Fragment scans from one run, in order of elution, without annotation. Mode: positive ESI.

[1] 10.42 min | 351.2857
0-10%: 97.058; 112.991; 133.097; 148.966; 184.073; 186.982; 199.008; 234.958; 245.152; 264.270; 279.229; 289.948; 298.091; 346.165; 349.226; 349.274. 10-40%: 349.192. 40-100%: 351.281.

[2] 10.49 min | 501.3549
0-10%: 123.118; 126.026; 159.116; 168.078; 175.138; 212.147; 219.060; 219.207; 250.009; 257.117; 298.965; 319.243; 343.261; 350.288; 357.085; 445.321; 452.265; 456.328; 458.362; 468.356; 483.257; 484.350; 498.267; 498.332. 10-40%: 457.359; 483.357; 499.362. 40-100%: 501.351.

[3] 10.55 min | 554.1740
10-40%: 80.948; 104.108; 115.080; 117.078; 209.015; 227.041; 250.971; 267.998; 281.051; 283.017; 285.015; 297.080; 300.059; 307.015; 356.076; 357.055; 359.023; 373.093; 378.294; 485.345; 552.616. 40-100%: 223.062; 225.041; 226.044; 299.062; 355.066; 371.095; 372.096.

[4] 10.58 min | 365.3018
0-10%: 207.072; 230.950; 231.028; 253.056; 281.714; 307.156; 339.222. 40-100%: 363.286; 365.297.

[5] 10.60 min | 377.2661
0-10%: 145.021; 155.037; 163.020; 169.055; 172.002; 179.031; 219.031; 251.094; 311.882; 319.175; 335.266; 353.169; 355.258; 358.201; 358.995; 360.298; 375.372. 10-40%: 86.095; 143.000; 174.987; 189.004; 313.208; 339.177; 354.227; 357.195; 375.227; 375.256. 40-100%: 377.261.

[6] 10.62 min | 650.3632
0-10%: 116.076; 126.058; 144.066; 151.073; 168.062; 186.074; 204.087; 219.023; 260.206; 279.294; 304.002; 345.201; 361.205; 365.105; 366.145; 396.219; 488.822; 510.498; 554.504; 558.105; 558.294; 569.842; 579.843; 647.457. 10-40%: 158.998; 213.119; 467.784. 40-100%: 650.361.

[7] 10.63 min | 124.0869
0-10%: 91.028. 40-100%: 124.086.

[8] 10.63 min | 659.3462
0-10%: 126.053; 143.999; 159.992; 160.954; 171.963; 202.964; 236.985; 278.996; 300.999; 348.025; 351.012; 366.095; 367.133; 414.220; 554.504; 630.435; 656.494; 656.513; 657.517. 10-40%: 138.053; 144.064; 186.077; 204.085; 282.284; 297.013; 657.460. 40-100%: 366.136; 659.343.

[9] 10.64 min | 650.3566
0-10%: 95.087; 140.066; 168.067; 213.122; 217.128; 219.022; 220.021; 246.087; 261.031; 264.258; 345.214; 387.270; 467.671; 467.788; 510.483; 558.364; 561.313; 570.320; 578.339; 578.838; 648.467. 10-40%: 126.055; 186.079; 366.146; 468.293; 468.807; 569.331. 40-100%: 650.357.

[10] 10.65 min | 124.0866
0-10%: 96.045. 40-100%: 124.087.

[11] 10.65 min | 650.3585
0-10%: 169.160; 185.000; 213.119; 219.082; 226.232; 229.059; 234.987; 279.039; 282.277; 305.251; 313.205; 328.063; 422.091; 489.312; 507.474; 549.307; 568.334; 569.334; 601.376; 604.420; 648.447; 648.556. 10-40%: 186.077; 204.092; 213.009; 467.791; 647.448. 40-100%: 650.361.

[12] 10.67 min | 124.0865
0-10%: 106.028. 40-100%: 124.087.

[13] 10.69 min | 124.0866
0-10%: 83.061; 110.055; 115.962. 40-100%: 124.085.

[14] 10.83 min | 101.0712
0-10%: 89.002; 99.007. 40-100%: 101.072.

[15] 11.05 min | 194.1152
0-10%: 121.084; 135.988; 137.096; 137.110; 152.101; 152.950; 153.083; 165.078; 167.978; 170.979. 10-40%: 135.043. 40-100%: 194.115.

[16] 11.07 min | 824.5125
0-10%: 97.024; 138.061; 169.136; 186.059; 309.249; 494.991; 539.283; 686.467. 10-40%: 126.022; 338.255; 373.926; 480.279; 481.273; 485.255; 492.526; 502.268; 503.254; 504.253; 520.275; 538.286; 659.314; 663.388; 699.507; 755.983; 821.540; 821.588. 40-100%: 148.004; 824.504.

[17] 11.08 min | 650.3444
0-10%: 323.011. 10-40%: 144.066; 172.970; 186.073; 187.079; 200.991; 204.085; 236.993; 252.268; 264.267; 278.997; 280.998; 282.278; 297.012; 299.005; 422.069; 457.279; 502.499; 552.530; 578.822; 606.410; 641.337; 642.335; 647.451; 648.434; 648.496. 40-100%: 366.141; 650.336.

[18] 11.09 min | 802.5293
0-10%: 145.100; 147.122; 159.119; 171.113; 174.131; 184.075; 272.917; 314.144; 338.255; 371.246; 373.271; 450.252; 462.397; 464.271; 523.367; 538.514. 10-40%: 127.026; 208.060; 305.249; 337.247; 355.261; 463.277; 481.273; 482.270; 498.286. 40-100%: 126.021; 462.266; 480.277.

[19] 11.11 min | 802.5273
0-10%: 147.077; 161.132; 184.074; 213.162; 287.219; 289.250; 309.268; 355.261; 366.174; 462.222; 463.270; 481.245; 482.281; 496.271; 622.623; 641.635; 649.312; 650.367; 767.526. 10-40%: 305.242; 319.246; 337.255; 481.285; 498.284; 538.515. 40-100%: 126.023; 462.267; 480.275.

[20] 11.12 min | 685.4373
0-10%: 81.068; 87.101; 169.135; 175.080; 177.168; 187.145; 217.116; 297.191; 309.110; 310.697; 371.279; 403.180; 418.158; 482.207; 611.358; 611.682; 612.024; 617.323; 618.686; 619.359; 651.457; 665.620; 682.420; 682.514; 683.412; 683.480; 683.535. 40-100%: 685.434.

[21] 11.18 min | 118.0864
0-10%: 104.939. 40-100%: 118.086.

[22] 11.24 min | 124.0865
0-10%: 108.068. 40-100%: 124.086.

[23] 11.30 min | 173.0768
0-10%: 130.060; 148.940; 149.960; 156.973; 163.971. 10-40%: 113.067. 40-100%: 173.079.

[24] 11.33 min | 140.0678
0-10%: 125.104. 10-40%: 114.082; 117.963; 121.081. 40-100%: 140.069.

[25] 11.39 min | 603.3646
0-10%: 180.168; 208.062; 228.162; 293.210; 306.280; 308.332; 310.310; 327.185; 368.173; 408.253; 449.320; 471.325; 473.365; 560.476; 561.347; 571.480; 585.327. 10-40%: 125.021; 278.241; 352.252; 468.356; 582.479; 583.468; 600.442; 600.493; 601.414; 601.493. 40-100%: 603.370.

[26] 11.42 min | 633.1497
0-10%: 223.060; 224.065; 225.050; 281.047; 285.009; 286.006; 297.078; 298.080; 299.059; 301.057; 355.076; 356.071; 357.065; 358.063; 371.027; 375.101; 445.121; 448.118; 629.482; 630.493; 631.449; 631.523. 10-40%: 371.103; 372.096; 373.100; 374.100; 447.117. 40-100%: 633.149.

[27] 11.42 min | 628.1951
0-10%: 149.045; 151.022; 224.068; 226.042; 229.002; 265.025; 283.035; 301.055; 374.092; 429.088; 625.478. 10-40%: 281.052; 285.008; 286.010; 297.078; 299.059; 300.062; 356.073; 357.067; 359.029; 360.028; 372.106; 373.096; 445.123. 40-100%: 223.063; 225.043; 355.069; 371.097.

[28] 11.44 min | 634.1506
0-10%: 118.086; 168.041; 204.117; 223.064; 225.059; 283.045; 299.078; 300.061; 337.168; 357.064; 374.099; 439.333; 447.116; 467.393; 467.783; 470.793; 544.480; 592.167; 618.497; 624.970; 631.385; 631.540; 632.326; 632.498. 10-40%: 358.064; 373.098; 631.489. 40-100%: 634.154.

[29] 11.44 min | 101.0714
10-40%: 98.008. 40-100%: 101.071.

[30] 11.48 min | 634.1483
0-10%: 107.088; 147.117; 149.134; 199.027; 225.055; 226.068; 238.063; 279.226; 300.056; 319.224; 356.160; 357.069; 358.061; 359.023; 373.089; 374.094; 419.077; 557.458; 581.246; 631.445; 631.516; 632.470; 632.545. 10-40%: 372.094; 601.521; 631.389; 632.377. 40-100%: 634.151.

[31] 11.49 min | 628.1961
0-10%: 178.971; 286.006; 303.015; 304.017; 356.066; 360.025; 373.098; 374.088; 395.229; 429.092; 625.452. 10-40%: 149.048; 167.052; 224.067; 225.043; 226.046; 281.050; 285.010; 297.078; 300.057; 357.064; 359.027; 372.097; 445.120. 40-100%: 223.062; 299.063; 355.069; 371.100.

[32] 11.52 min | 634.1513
0-10%: 191.038; 198.065; 207.020; 250.180; 286.938; 505.110. 10-40%: 143.089; 145.104; 226.027; 226.052; 270.978; 300.064; 301.219; 339.157; 372.056; 372.099; 374.104; 448.120; 513.492; 543.476; 615.492; 617.387; 631.405; 631.495; 632.393; 632.501; 632.538. 40-100%: 634.149.

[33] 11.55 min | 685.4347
0-10%: 83.085; 86.095; 135.001; 192.063; 249.083; 257.084; 262.254; 264.272; 312.303; 322.022; 355.291; 365.200; 405.916; 425.126; 490.442; 499.326; 508.474; 562.641; 611.386; 618.335; 628.584; 648.487; 658.781; 664.470; 665.535; 667.448; 670.529. 40-100%: 685.436.

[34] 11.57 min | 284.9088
10-40%: 215.888; 226.117; 235.898; 251.879; 256.889; 256.911; 261.822. 40-100%: 115.963; 168.030; 170.073; 192.878; 193.879; 212.925; 243.889; 247.238; 252.911; 259.905; 261.891; 261.916; 262.876; 263.892; 265.911; 266.273; 269.917; 279.903.

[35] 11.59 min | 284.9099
10-40%: 148.935; 230.873; 243.877; 264.153; 280.902. 40-100%: 85.098; 97.101; 176.981; 189.995; 204.860; 215.886; 219.857; 222.866; 233.910; 237.870; 245.877; 251.911; 254.886; 256.891; 257.898; 261.895; 263.884; 283.184.

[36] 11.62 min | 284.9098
10-40%: 80.948; 113.131; 121.098; 126.969; 127.112; 186.872; 190.001; 196.866; 200.874; 215.888; 228.083; 230.881; 233.893; 238.880; 240.873; 255.950; 263.890; 267.286; 283.118. 40-100%: 145.964; 221.862; 228.891; 245.870; 251.915; 261.884; 266.282; 279.902; 283.266.

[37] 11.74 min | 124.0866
0-10%: 83.061. 40-100%: 124.087.

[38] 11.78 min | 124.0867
0-10%: 107.003. 40-100%: 124.087.

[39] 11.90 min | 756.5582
0-10%: 138.056; 173.136; 184.073; 207.946; 257.030; 261.152; 277.981; 345.243; 374.253; 375.182; 420.232; 421.459; 451.229; 485.362; 502.321; 586.364; 601.835; 607.625; 679.282; 739.452; 741.359; 743.435; 753.443; 753.484; 753.573; 753.720; 754.456. 40-100%: 756.560.

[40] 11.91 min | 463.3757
0-10%: 79.051; 95.086; 120.082; 158.962; 178.959; 184.887; 189.044; 200.959; 202.171; 214.128; 219.129; 248.989; 249.221; 263.206; 293.109; 307.252; 347.328; 350.165; 399.366; 408.302; 410.375; 421.320; 425.069. 10-40%: 139.078; 177.088; 445.368; 446.366. 40-100%: 463.373.

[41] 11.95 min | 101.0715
10-40%: 98.006. 40-100%: 101.071.

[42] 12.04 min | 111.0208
0-10%: 88.004. 10-40%: 98.008; 100.009; 106.015; 107.013. 40-100%: 97.010; 109.019.

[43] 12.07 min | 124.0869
0-10%: 83.062. 40-100%: 124.087.

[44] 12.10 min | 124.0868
0-10%: 123.965. 10-40%: 123.092; 124.039. 40-100%: 124.087.

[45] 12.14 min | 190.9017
40-100%: 119.050; 125.067; 133.969; 149.923; 177.938; 190.900.

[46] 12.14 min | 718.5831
0-10%: 112.034; 149.020; 183.088; 194.998; 255.196; 267.218; 282.280; 309.296; 453.292; 521.521; 574.934; 716.509. 10-40%: 184.073; 256.260; 300.284; 301.290; 318.297; 520.498; 539.522; 558.541; 577.534; 578.530; 601.413; 663.455; 715.499. 40-100%: 538.518; 556.526; 557.533.

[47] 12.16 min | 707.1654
0-10%: 91.059; 167.047; 207.028; 224.068; 268.996; 297.076; 300.053; 301.060; 302.066; 313.266; 356.071; 357.069; 358.061; 359.028; 361.026; 371.100; 663.448; 705.506; 705.548. 10-40%: 184.075; 225.041; 285.009; 299.059; 355.066; 373.100; 375.086; 447.121. 40-100%: 707.167.

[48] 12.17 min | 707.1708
0-10%: 184.071; 223.062; 225.049; 285.029; 298.080; 299.060; 300.059; 301.059; 313.278; 355.068; 356.067; 357.067; 359.021; 360.023; 361.032; 372.099; 430.098; 431.087; 439.204; 446.121; 447.114; 703.540; 704.218; 705.461; 705.522. 10-40%: 371.103; 373.102. 40-100%: 707.170.

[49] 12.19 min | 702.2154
0-10%: 167.059; 209.007; 267.000; 297.076; 298.087; 431.099; 447.113; 699.518. 10-40%: 184.074; 207.035; 224.059; 225.043; 281.049; 285.010; 299.060; 356.067; 358.071; 359.029; 360.029; 372.102; 373.096; 429.088; 430.088; 445.118; 446.116. 40-100%: 223.061; 355.070; 371.103.

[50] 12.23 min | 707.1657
0-10%: 184.071; 223.067; 224.062; 225.051; 226.043; 285.007; 287.009; 299.070; 301.057; 355.065; 356.071; 357.067; 359.026; 371.100; 372.100; 373.095; 430.083; 439.201; 446.126; 495.342; 496.274; 607.397; 663.450; 703.568; 705.491. 10-40%: 447.117; 495.263. 40-100%: 707.172.

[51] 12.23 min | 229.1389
0-10%: 149.065; 163.962; 200.966; 202.107. 10-40%: 80.948; 190.097. 40-100%: 229.141.

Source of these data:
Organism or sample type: Mus musculus
Instrument: maXis
Sample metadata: method: reverse phase C18, ESI positive, maXis Impact HD; treatment: high-fat diet; health: T1d, NASH driven HCC; strain: C57Bl/6; antibiotics: none; genotype: Pigr knockout; material: feces; extract: ethanol-water (9:1); time: 6 months
Title: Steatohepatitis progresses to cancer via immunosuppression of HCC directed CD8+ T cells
